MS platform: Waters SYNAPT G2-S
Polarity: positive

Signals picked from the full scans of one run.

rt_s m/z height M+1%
621 462.290 8.5e2 -
621 334.338 3.7e2 -
622 420.343 1.8e3 33
622 682.507 8.3e2 -
622 443.304 5.5e2 -
623 566.390 6.6e2 -
623 811.588 5.6e2 -
623 523.338 5.0e2 -
623 689.481 3.9e2 -
624 584.926 1.8e3 77
624 514.533 8.5e2 -
624 507.363 5.5e2 -
624 875.581 5.2e2 -
625 562.914 2.3e3 -
625 385.273 1.8e3 34
625 889.498 1.3e3 48
625 675.514 4.5e2 -
626 884.543 2.0e3 53
626 867.515 9.5e2 54
626 726.533 6.9e2 -
626 717.502 4.7e2 -
626 631.575 4.0e2 -
626 795.612 3.8e2 -
627 540.900 2.5e3 74
627 859.604 1.6e3 -
627 905.473 7.5e2 52
627 1080.806 7.1e2 -
627 849.503 6.7e2 57
627 649.408 5.2e2 -
627 790.645 4.8e2 -
628 518.888 4.2e3 -
628 876.603 3.3e3 -
628 606.467 2.9e3 72
628 1046.763 6.1e2 -
628 577.338 5.0e2 -
628 598.458 4.8e2 -
628 435.200 3.7e2 -
629 505.388 5.3e3 66
629 496.875 4.4e3 66
629 1002.734 1.3e3 58
629 271.060 8.1e2 -
629 335.167 5.2e2 -
629 650.473 4.9e2 54
629 354.284 4.7e2 -
629 523.599 3.7e2 -
631 948.719 3.9e3 47
631 483.375 3.3e3 -
631 419.315 9.1e2 -
631 351.017 8.0e2 -
631 544.455 6.0e2 -
631 594.368 5.4e2 -
631 383.313 4.2e2 -
631 663.454 4.2e2 -
631 776.628 4.2e2 -
631 335.125 4.2e2 -
631 789.629 4.1e2 -
631 695.594 4.0e2 -
631 813.594 3.8e2 -
632 904.693 5.2e3 49
632 1002.723 6.0e2 -
633 958.705 3.1e3 62
633 908.703 4.2e2 -
633 552.635 4.2e2 -
633 593.444 4.2e2 -
633 312.363 4.1e2 -
634 860.667 5.3e3 46
634 430.972 4.5e2 -
634 523.338 4.3e2 -
634 894.600 4.0e2 64
634 803.646 3.9e2 -
634 788.589 3.9e2 -
635 914.677 5.1e3 46
635 816.640 4.6e3 49
635 959.705 1.4e3 36
635 447.404 1.3e3 -
635 935.608 5.6e2 54
635 706.504 5.3e2 -
635 388.393 4.5e2 -
635 726.544 4.4e2 -
635 747.551 4.2e2 -
635 439.196 3.9e2 -
636 772.612 3.4e3 41
636 551.631 1.7e3 -
636 773.608 7.5e2 -
636 255.065 5.1e2 -
637 772.615 3.5e3 40
637 875.590 4.0e2 -
638 860.609 4.4e3 49
638 728.589 3.4e3 26
638 131.064 9.7e2 -
638 539.378 7.7e2 -
638 601.432 7.6e2 -
638 215.126 4.4e2 -
639 870.651 7.9e3 46
639 684.562 2.8e3 28
639 550.342 7.0e2 -
639 455.318 6.1e2 -
639 919.697 4.7e2 -
639 173.079 3.7e2 -
640 891.581 1.2e3 58
640 684.576 4.7e2 -
640 647.452 4.5e2 -
640 436.036 4.4e2 -
640 815.642 4.4e2 -
640 771.555 4.1e2 -
641 640.536 2.2e3 -
641 847.554 1.5e3 49
641 738.566 4.9e2 -
641 483.219 3.9e2 -
642 596.509 1.7e3 -
642 339.057 4.5e2 -
642 414.981 4.2e2 -
642 605.390 3.8e2 -
643 552.484 1.7e3 -
643 864.598 1.2e3 -
643 787.547 8.3e2 74
643 911.657 7.4e2 -
643 831.579 5.8e2 62
643 517.336 4.9e2 -
643 308.207 4.1e2 -
644 635.488 3.1e3 73
644 447.405 1.3e3 -
644 536.613 5.0e2 -
644 799.676 4.2e2 -
644 354.285 4.0e2 -
644 172.095 3.8e2 -
644 848.550 3.8e2 -
645 684.202 3.0e3 57
645 803.528 2.2e3 36
645 864.589 1.8e3 56
645 638.482 5.7e2 -
645 732.526 3.9e2 -
647 455.313 1.5e3 19
647 471.287 1.0e3 34
647 466.534 9.5e2 -
647 455.349 8.6e2 -
647 340.085 7.9e2 -
647 903.738 5.5e2 -
647 820.740 4.9e2 -
647 899.787 4.5e2 -
647 383.017 4.0e2 -
647 337.104 4.0e2 -
647 658.510 3.9e2 -
648 743.525 1.3e3 39
648 787.559 5.0e2 -
648 721.537 4.8e2 -
648 439.193 4.2e2 -
648 691.497 4.0e2 71
649 759.501 2.2e3 47
649 814.594 5.2e2 -
649 663.463 4.1e2 -
650 695.549 2.2e3 42
650 700.510 9.1e2 -
650 510.325 7.6e2 -
650 339.053 6.0e2 -
650 717.479 4.7e2 -
650 402.360 4.4e2 -
650 552.638 3.8e2 -
651 814.578 1.0e3 46
651 928.693 8.4e2 -
651 742.620 4.1e2 -
651 703.497 4.0e2 -
652 610.184 5.4e3 47
652 598.628 4.9e3 42
652 743.535 6.4e2 -
652 815.600 4.3e2 -
653 335.022 4.3e2 -
654 694.546 6.8e3 -
654 323.058 4.1e3 -
654 715.476 2.6e3 41
654 650.517 1.8e3 36
654 655.475 1.7e3 58
654 699.500 1.7e3 -
654 661.464 9.0e2 -
654 522.471 6.1e2 -
654 361.014 5.3e2 -
654 717.508 4.2e2 -
655 671.449 1.9e3 38
655 677.439 1.6e3 28
655 884.672 1.4e3 48
655 677.514 6.7e2 -
655 588.552 5.8e2 -
655 583.406 5.2e2 -
655 187.144 4.2e2 -
655 722.548 3.7e2 -
656 703.454 9.3e2 -
656 687.473 7.8e2 -
656 462.952 7.0e2 -
656 656.504 5.6e2 -
656 682.524 5.4e2 -
656 565.565 5.1e2 -
656 255.066 5.0e2 -
656 505.445 4.9e2 -
656 527.432 4.4e2 -
656 920.709 3.8e2 -
657 587.546 7.6e2 -
657 687.481 7.3e2 -
657 778.512 6.3e2 -
657 727.537 4.8e2 -
657 603.541 4.1e2 -
657 714.591 3.7e2 -
658 612.556 1.7e3 38
658 401.237 1.0e3 -
658 680.545 9.3e2 -
658 720.540 8.8e2 -
658 826.614 7.6e2 -
658 898.775 7.0e2 -
658 500.909 6.5e2 -
658 627.428 6.2e2 -
658 698.551 5.5e2 -
658 683.511 5.1e2 -
658 603.522 4.7e2 -
658 867.520 4.0e2 -
658 431.350 3.8e2 -
658 790.591 3.8e2 -
659 611.449 9.7e2 -
659 345.040 6.6e2 -
659 424.997 4.7e2 -
660 840.641 2.2e3 56
660 440.971 7.0e2 -
660 814.594 5.8e2 -
660 738.505 5.4e2 -
660 611.455 5.3e2 63
660 680.553 4.3e2 -
660 788.579 4.2e2 -
660 731.523 3.9e2 -
660 733.510 3.7e2 -
661 664.510 2.4e3 82
661 420.041 1.3e3 24
661 964.768 6.8e2 58
661 123.044 4.6e2 -
661 217.105 4.3e2 -
661 325.055 4.0e2 -
661 273.168 3.7e2 -
663 780.553 2.1e3 62
663 324.062 8.9e2 -
663 768.705 5.8e2 -
663 759.228 5.1e2 -
663 627.423 4.6e2 -
663 717.512 4.4e2 -
663 736.519 4.3e2 -
663 177.113 4.1e2 -
663 638.393 4.1e2 -
663 790.645 4.1e2 -
664 484.935 6.7e2 -
664 714.586 5.8e2 47
664 650.523 5.3e2 -
664 827.628 5.3e2 -
664 446.979 4.5e2 -
665 796.613 2.7e3 58
666 656.497 5.4e2 -
666 841.673 5.4e2 -
666 792.669 4.9e2 -
667 485.302 4.0e3 27
667 621.362 8.0e2 -
667 689.493 5.8e2 -
667 215.125 5.5e2 -
668 489.209 8.2e2 -
668 367.022 7.6e2 -
668 915.667 6.5e2 -
668 745.592 4.2e2 -
668 447.346 3.9e2 -
669 698.591 8.2e2 -
669 733.527 6.5e2 -
669 556.412 5.8e2 -
669 868.643 4.9e2 61
669 195.122 4.4e2 -
669 468.962 4.2e2 -
669 864.681 4.2e2 -
669 717.506 3.7e2 -
670 469.328 3.7e3 31
670 752.586 3.0e3 54
670 313.185 4.2e2 -
670 398.969 4.1e2 -
670 775.620 4.0e2 -
670 698.556 3.9e2 -
671 308.207 4.0e2 -
671 916.675 4.0e2 -
672 382.996 9.0e2 -
673 758.221 2.0e3 -
673 759.222 1.6e3 66
673 703.545 8.5e2 57
673 813.599 4.8e2 -
673 701.532 4.7e2 -
673 769.712 3.9e2 -
673 577.326 3.8e2 -
674 618.566 5.5e2 -
674 487.303 5.0e2 -
674 240.232 4.9e2 -
674 418.265 4.5e2 -
674 842.676 4.2e2 -
674 728.604 4.1e2 -
674 762.219 3.9e2 -
674 724.611 3.8e2 -
675 500.908 5.9e2 -
675 717.562 4.3e2 -
675 788.892 3.9e2 56
675 684.204 3.8e2 -
675 781.572 3.7e2 -
676 708.561 3.2e3 44
676 559.518 7.1e2 -
676 745.531 4.9e2 -
676 526.431 4.5e2 -
676 908.710 4.2e2 -
676 537.533 4.1e2 -
676 435.198 3.7e2 -
677 448.374 1.3e3 -
677 580.514 7.2e2 -
677 789.629 4.6e2 -
677 723.622 4.1e2 -
679 719.521 1.3e3 73
679 304.300 1.1e3 -
679 761.219 6.3e2 -
679 733.514 5.1e2 -
679 517.333 4.9e2 -
679 637.467 4.0e2 -
679 729.562 3.8e2 -
680 493.347 8.2e2 34
680 898.781 6.6e2 -
680 553.367 6.2e2 -
680 827.641 5.9e2 -
680 745.600 4.4e2 -
680 803.651 3.9e2 -
680 540.381 3.8e2 -
681 537.394 5.2e2 -
681 842.668 4.2e2 -
682 542.562 8.1e2 -
682 733.538 7.8e2 -
682 745.538 7.0e2 -
682 839.290 5.3e2 -
682 743.522 3.8e2 -
682 694.550 3.7e2 -
683 693.528 2.6e3 83
683 664.534 2.5e3 -
683 787.589 5.9e2 -
683 481.472 4.9e2 -
683 665.386 4.6e2 -
683 638.489 3.8e2 -
684 340.087 6.3e2 -
684 794.507 5.7e2 -
684 482.404 4.0e2 -
684 548.445 4.0e2 -
684 731.519 3.8e2 -
684 745.591 3.8e2 62
684 365.139 3.7e2 -
685 772.527 2.6e3 42
685 878.619 1.7e3 40
685 383.316 1.6e3 22
685 732.511 1.1e3 -
685 860.605 4.6e2 -
685 781.569 4.5e2 -
685 773.622 4.4e2 -
686 593.417 8.1e3 37
686 577.442 4.2e3 36
686 814.575 4.1e3 53
686 572.487 3.2e3 33
686 761.568 5.3e2 -
686 852.528 4.8e2 -
686 776.623 4.8e2 -
686 742.617 4.2e2 -
686 532.469 3.8e2 -
687 485.302 3.9e3 39
687 469.328 3.6e3 32
687 383.315 1.5e3 24
687 621.450 1.1e3 31
687 776.538 8.2e2 -
687 385.274 7.6e2 -
687 734.535 5.6e2 44
687 952.732 5.1e2 -
687 149.023 4.2e2 -
687 600.517 3.9e2 -
687 746.536 3.8e2 -
687 917.695 3.8e2 -
688 638.481 7.2e2 -
688 605.473 5.5e2 -
688 684.577 5.3e2 -
688 675.516 5.2e2 42
688 899.787 4.5e2 -
688 837.561 4.4e2 -
688 820.560 4.2e2 -
688 914.675 4.1e2 -
688 655.471 4.1e2 -
689 499.318 5.7e2 -
689 708.509 5.6e2 -
689 583.404 5.3e2 -
689 836.557 4.8e2 -
689 787.574 4.2e2 -
689 722.518 3.8e2 -
689 146.980 3.7e2 -
691 607.391 1.7e3 41
691 721.504 1.4e3 63
691 731.490 1.2e3 -
691 732.496 9.3e2 -
691 680.481 7.6e2 -
691 551.329 6.7e2 -
691 645.457 6.0e2 -
691 439.194 5.8e2 -
691 681.483 5.6e2 -
691 622.454 5.5e2 -
691 692.490 5.2e2 -
